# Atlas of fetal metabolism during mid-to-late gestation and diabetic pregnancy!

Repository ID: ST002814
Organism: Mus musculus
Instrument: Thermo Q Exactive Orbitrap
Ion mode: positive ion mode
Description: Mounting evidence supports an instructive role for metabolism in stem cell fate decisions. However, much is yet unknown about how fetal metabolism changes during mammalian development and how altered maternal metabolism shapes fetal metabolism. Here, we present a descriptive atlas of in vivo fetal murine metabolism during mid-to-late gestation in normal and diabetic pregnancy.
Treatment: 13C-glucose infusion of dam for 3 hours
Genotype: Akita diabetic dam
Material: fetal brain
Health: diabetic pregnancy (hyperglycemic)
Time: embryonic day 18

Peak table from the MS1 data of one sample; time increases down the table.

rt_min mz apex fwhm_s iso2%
13.93 469.0196 6.6e3 22 -
13.93 190.9572 6.1e3 88 -
13.93 270.1806 5.8e3 149 -
13.93 490.8918 5.5e3 15 -
13.93 342.2012 5.2e3 99 -
13.93 104.0745 4.6e3 81 -
13.93 91.0545 4.4e3 68 -
13.93 201.1234 4.3e3 46 -
13.93 171.1203 4.2e3 142 -
13.99 212.0623 4.4e4 43 -
13.99 142.0517 7.2e3 221 -
14.05 416.8719 6.6e3 14 -
14.05 280.2627 4.2e3 57 -
14.05 143.0701 3.7e3 28 -
14.11 337.8982 1.2e5 25 -
14.11 354.9247 8.7e4 25 -
14.11 359.8801 3.0e4 25 -
14.11 342.8536 3.0e4 25 -
14.11 364.8354 2.2e4 29 -
14.11 257.1519 1.7e4 32 -
14.11 400.8951 1.7e4 21 -
14.11 386.8172 7.7e3 21 -
14.11 405.8495 7.5e3 21 -
14.11 118.0907 4.4e3 36 -
14.29 141.0508 5.9e4 244 -
14.29 710.3638 8.9e3 71 -
14.29 118.1004 7.5e3 74 -
14.29 104.0824 6.7e3 134 -
14.29 104.0673 3.9e3 43 -
14.34 212.1283 5.1e4 46 -
14.34 188.0917 5.0e3 170 -
14.34 221.0882 3.7e3 28 -
14.41 223.9861 9.5e3 186 -
14.41 171.1722 6.8e3 159 -
14.41 173.1363 5.9e3 201 -
14.41 300.2009 5.0e3 117 -
14.41 215.0158 4.5e3 53 -
14.41 356.0049 4.1e3 25 -
14.47 197.0084 1.9e4 189 -
14.47 330.2015 4.7e3 134 -
14.47 156.9904 4.4e3 71 -
14.47 226.1795 3.9e3 53 -
14.52 143.0483 9.4e3 224 -
14.59 434.8910 1.9e4 25 -
14.59 239.9637 1.2e4 204 -
14.59 497.8869 7.5e3 25 -
14.59 621.6942 6.1e3 29 -
14.59 439.8464 5.8e3 18 -
14.59 462.1454 4.1e3 32 -
14.59 232.1175 3.9e3 14 -
14.64 240.9976 8.3e3 162 -
14.64 417.8646 6.8e3 18 -
14.64 304.9362 6.8e3 197 -
14.64 260.9972 6.2e3 128 -
14.64 134.0447 4.1e3 18 -
14.64 212.9854 3.9e3 39 -
14.70 136.0214 3.2e4 46 -
14.70 284.1962 1.5e4 166 -
14.70 237.0010 5.4e3 60 -
14.76 212.0631 4.5e4 25 -
14.76 212.1309 3.8e4 25 -
14.76 251.9777 2.0e4 163 -
14.76 118.0821 4.5e3 187 -
14.82 325.9599 6.7e3 121 -
14.82 421.3210 4.4e3 35 -
14.82 112.0759 4.2e3 124 -
14.82 135.0803 4.2e3 47 -
14.82 239.1486 3.6e3 53 -
14.88 212.0597 4.9e4 71 -
14.88 290.9049 3.7e3 39 -
14.94 212.1773 6.4e4 117 -
14.94 257.1523 2.9e4 124 -
14.94 403.9369 9.4e3 145 -
14.94 240.0477 6.2e3 160 -
14.94 216.0478 6.1e3 159 -
14.94 113.0712 4.6e3 145 -
15.00 274.9933 2.4e4 146 -
15.00 247.9824 1.0e4 170 -
15.00 373.9443 9.8e3 183 -
15.00 144.0429 5.9e3 105 -
15.00 419.9141 5.8e3 107 -
15.00 337.9399 5.3e3 117 -
15.00 144.1382 4.3e3 120 -
15.00 220.1325 4.3e3 92 -
15.06 351.9366 2.6e4 160 -
15.06 346.9811 2.4e4 146 -
15.06 375.9365 1.8e4 187 -
15.06 437.9241 9.1e3 135 -
15.06 269.0038 7.8e3 149 -
15.06 256.9830 7.6e3 180 -
15.06 245.0194 7.1e3 110 -
15.06 453.9021 6.8e3 149 -
15.06 259.9622 5.9e3 177 -
15.06 155.9900 5.2e3 82 -
15.06 223.9797 4.6e3 110 -
15.06 150.0266 4.4e3 57 -
15.06 331.9436 4.4e3 82 -
15.06 117.0912 4.2e3 135 -
15.06 313.9827 4.1e3 21 -
15.06 318.9379 4.1e3 21 -
15.06 91.0544 3.9e3 28 -
15.11 370.9812 1.3e4 145 -
15.11 277.9569 9.0e3 186 -
15.11 203.9933 5.9e3 103 -
15.11 190.9572 4.7e3 78 -
15.11 200.2009 4.4e3 78 -
15.11 235.9774 3.6e3 17 -
15.18 311.9441 5.9e3 139 -
15.18 199.9797 5.9e3 121 -
15.18 375.9246 3.9e3 25 -
15.23 197.0167 5.4e4 170 -
15.23 280.9831 9.5e3 179 -
15.23 352.9706 5.4e3 71 -
15.23 313.9542 4.7e3 74 -
15.23 447.3458 4.6e3 149 -
15.29 198.0008 2.9e4 174 -
15.29 297.9595 2.6e4 197 -
15.29 212.0811 1.7e4 162 -
15.29 174.0008 1.4e4 141 -
15.29 173.0168 1.3e4 152 -
15.29 157.0284 1.0e4 262 -
15.29 275.9775 6.0e3 135 -
15.29 294.0246 5.4e3 142 -
15.29 322.9098 3.9e3 21 -
15.35 250.9937 2.8e4 156 -
15.35 233.9673 1.1e4 173 -
15.35 257.9669 5.6e3 152 -
15.35 232.1177 4.4e3 39 -
15.35 180.0026 4.3e3 36 -
15.35 199.0143 3.8e3 43 -
15.35 196.1176 3.6e3 21 -
15.47 378.8998 1.4e4 153 -
15.47 274.9434 1.2e4 155 -
15.47 212.0720 1.0e4 124 -
15.47 452.8799 8.3e3 167 -
15.47 215.1022 4.7e3 92 -
15.47 545.9976 4.3e3 89 -
15.47 419.8914 4.0e3 35 -
15.53 212.0140 5.6e4 60 -
15.53 137.9837 4.2e4 231 -
15.53 202.0684 1.9e4 197 -
15.53 335.1569 6.2e3 177 -
15.53 400.8831 5.7e3 64 -
15.53 118.0907 4.5e3 96 -
15.53 249.1957 4.5e3 78 -
15.53 454.8686 4.2e3 64 -
15.53 380.1905 4.1e3 82 -
15.53 166.0496 3.7e3 35 -
15.59 300.9224 8.5e3 131 -
15.59 171.0536 5.1e3 81 -
15.59 289.9576 4.2e3 49 -
15.59 135.0804 4.2e3 39 -
15.65 273.9595 3.8e4 138 -
15.65 219.9825 2.8e4 134 -
15.65 261.9454 7.8e3 190 -
15.65 244.9332 5.3e3 102 -
15.65 536.8620 5.0e3 46 -
15.65 203.2229 4.5e3 74 -
15.65 250.1796 4.0e3 60 -
15.65 354.0348 3.9e3 14 -
15.71 158.1650 2.4e5 63 -
15.71 193.0946 5.3e4 194 -
15.71 212.1750 5.2e4 42 -
15.71 209.0687 3.7e4 127 -
15.71 374.9026 2.0e4 124 -
15.71 418.8923 1.8e4 117 -
15.71 437.8985 6.0e3 89 -
15.71 102.0133 5.8e3 137 -
15.71 219.9889 5.5e3 187 -
15.71 140.9589 4.8e3 74 -
15.71 158.9218 4.7e3 32 -
15.71 216.1593 3.6e3 35 -
15.77 199.9958 1.3e4 156 -
15.77 384.9046 7.8e3 74 -
15.77 222.9460 7.1e3 84 -
15.77 252.0485 6.4e3 191 -
15.77 458.8851 5.3e3 35 -
15.77 299.9557 4.0e3 32 -
15.82 126.0526 2.0e4 70 -
15.82 120.0237 1.0e4 151 -
15.82 212.0747 1.0e4 39 -
15.82 178.9028 6.8e3 187 -
15.82 438.8395 6.3e3 81 -
15.82 104.0594 4.8e3 25 -
15.88 212.0605 4.7e4 59 -
15.88 162.0704 8.9e3 183 -
15.88 220.9192 6.7e3 190 -
15.88 356.0051 5.6e3 74 -
15.88 190.1437 5.5e3 163 -
15.94 212.1369 1.3e4 56 -
15.94 222.9207 9.6e3 204 -
15.94 215.9732 8.7e3 117 -
15.94 378.8734 7.4e3 46 -
15.94 238.8982 4.4e3 49 -
16.00 340.9151 1.8e4 67 -
16.00 212.1180 1.0e4 21 -
16.00 242.9101 7.8e3 35 -
16.00 160.9012 5.4e3 32 -
16.00 258.9280 4.3e3 39 -
16.06 212.0110 4.0e4 49 -
